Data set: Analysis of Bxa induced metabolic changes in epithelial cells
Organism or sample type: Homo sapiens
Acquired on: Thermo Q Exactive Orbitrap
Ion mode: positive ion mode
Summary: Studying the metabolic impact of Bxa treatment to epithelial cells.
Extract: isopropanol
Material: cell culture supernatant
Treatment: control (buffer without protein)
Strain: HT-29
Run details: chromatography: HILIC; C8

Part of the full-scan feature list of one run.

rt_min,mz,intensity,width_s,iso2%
0.37,202.078,6.6e4,21,-
0.45,288.290,9.2e4,42,-
0.45,560.471,6.0e4,1,-
0.45,203.053,4.4e4,1,-
0.45,466.411,2.8e4,2,-
0.45,576.466,2.7e4,1,-
0.45,681.484,2.6e4,2,-
0.45,158.173,2.2e4,2,-
0.45,510.437,2.1e4,2,-
0.46,273.254,6.2e4,3,-
0.46,118.086,5.9e4,33,-
0.46,80.948,3.3e4,5,-
0.46,444.309,2.7e4,21,-
0.46,334.223,2.6e4,13,-
0.46,423.064,2.2e4,2,-
0.46,368.243,2.1e4,20,-
0.46,316.212,2.0e4,9,-
0.46,346.223,2.0e4,40,-
0.46,290.196,2.0e4,3,-
0.46,225.035,1.9e4,2,-
0.47,318.228,2.5e4,5,-
0.47,216.923,7.9e4,4,-
0.47,86.096,4.8e4,36,-
0.47,90.977,3.6e4,3,-
0.47,146.980,2.2e4,29,-
0.47,685.436,2.0e4,28,-
0.48,226.952,1.3e5,3,-
0.48,144.982,4.4e4,30,-
0.48,158.964,4.5e4,4,-
0.48,218.920,2.4e4,4,-
0.49,185.115,3.9e4,7,-
0.49,243.942,3.8e4,5,-
0.49,250.178,1.1e5,13,-
0.51,144.102,4.0e4,27,-
0.51,172.133,3.2e4,11,-
0.52,128.071,3.6e4,39,-
0.53,341.104,1.9e4,12,-
0.54,173.201,1.2e5,8,-
0.54,186.149,7.4e4,18,-
0.55,166.086,3.5e4,39,-
0.55,132.102,1.1e5,12,-
0.56,163.133,1.7e5,3,-
0.57,74.096,9.0e4,7,-
0.59,114.091,3.4e4,58,-
0.60,100.112,1.0e5,13,-
0.60,107.967,5.5e4,23,-
0.60,163.133,1.6e5,4,-
0.62,92.037,3.6e4,69,-
0.64,145.170,7.1e4,17,-
0.69,163.133,1.3e5,4,-
0.69,439.383,2.7e4,38,-
0.70,174.128,2.7e4,59,-
0.74,90.055,2.0e4,40,-
0.79,116.071,3.9e4,62,-
0.80,100.076,7.4e4,21,-
0.80,163.133,1.3e5,43,-
0.82,496.421,5.3e4,65,-
0.82,482.406,1.3e5,65,-
0.82,203.081,1.3e5,3,-
0.82,438.379,9.9e4,65,-
0.84,223.988,6.7e4,51,-
0.84,195.088,3.8e4,56,-
0.85,203.081,1.3e5,9,-
0.85,124.087,6.9e4,43,-
0.86,100.076,7.3e4,26,-
0.87,200.972,3.3e4,30,-
0.87,483.409,3.7e4,40,-
0.88,540.447,4.5e4,61,-
0.90,615.222,2.7e4,3,-
0.91,294.952,1.1e5,26,-
0.91,593.241,2.4e4,4,-
0.92,393.334,8.1e4,5,-
0.92,389.363,4.9e4,6,-
0.92,371.352,1.3e5,5,-
0.92,566.303,8.5e4,5,8
0.92,388.379,5.9e4,6,-
0.92,491.302,5.6e4,4,-
0.92,514.378,3.9e4,6,-
0.92,406.389,2.5e4,5,-
0.92,495.273,2.3e4,5,-
0.92,500.362,2.1e4,6,-
0.93,269.035,6.8e4,7,-
0.94,268.015,3.7e4,8,-
0.94,262.960,3.6e4,5,-
0.94,223.977,3.5e4,7,-
0.95,458.315,2.8e4,6,-
0.96,473.958,5.8e4,6,-
0.96,218.970,2.1e4,4,-
0.96,491.292,3.5e4,9,-
0.97,130.086,3.0e4,56,-
0.97,232.986,2.6e4,4,-
0.99,158.154,2.2e4,56,-
0.99,203.081,1.2e5,2,-
1.00,277.144,2.3e4,6,-
1.01,376.143,5.4e4,6,-
1.01,263.184,4.8e4,54,-
1.02,369.079,4.3e4,7,-
1.02,453.081,1.9e4,4,-
1.03,357.060,1.1e5,7,-
1.03,203.081,1.2e5,2,-
